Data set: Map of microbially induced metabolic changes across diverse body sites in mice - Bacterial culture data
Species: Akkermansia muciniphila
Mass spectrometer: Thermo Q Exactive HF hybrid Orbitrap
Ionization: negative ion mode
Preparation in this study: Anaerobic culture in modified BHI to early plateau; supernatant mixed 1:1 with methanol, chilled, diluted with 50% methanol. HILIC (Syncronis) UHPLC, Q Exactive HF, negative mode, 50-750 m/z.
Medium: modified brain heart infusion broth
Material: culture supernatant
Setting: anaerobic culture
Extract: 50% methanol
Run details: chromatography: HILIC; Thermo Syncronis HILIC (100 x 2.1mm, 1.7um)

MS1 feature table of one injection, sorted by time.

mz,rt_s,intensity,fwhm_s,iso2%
376.163,257,3.0e4,10,36
241.972,257,2.3e4,23,-
390.868,257,2.0e4,30,-
151.996,257,1.8e4,38,-
183.029,257,1.4e4,5,-
92.928,257,1.4e4,29,-
95.050,257,1.2e4,3,-
212.978,258,4.7e4,6,-
225.913,258,4.2e4,28,-
136.862,258,2.1e4,30,-
89.008,258,2.1e4,9,-
144.959,258,1.9e4,37,-
139.039,258,1.8e4,5,-
126.952,258,1.2e4,6,-
362.902,258,1.0e4,16,-
124.954,258,9.5e3,20,-
168.989,259,6.2e4,6,-
202.071,259,5.5e4,5,-
228.980,259,4.2e4,9,-
198.087,259,3.7e4,7,-
155.951,259,2.8e4,18,-
461.107,259,2.8e4,7,-
187.013,259,2.7e4,8,-
273.977,259,2.5e4,17,-
305.916,259,2.2e4,21,-
394.000,259,2.1e4,6,-
236.053,259,2.0e4,8,-
101.060,259,1.8e4,9,-
281.099,259,1.6e4,7,-
101.941,259,1.5e4,26,-
283.128,259,1.5e4,12,-
172.946,259,1.4e4,44,-
173.962,259,1.4e4,28,-
180.972,259,1.3e4,21,-
412.052,259,1.3e4,19,-
424.029,259,1.1e4,13,-
270.960,259,1.1e4,7,-
265.029,259,1.1e4,7,-
269.982,259,9.8e3,8,-
157.871,259,4.4e4,35,-
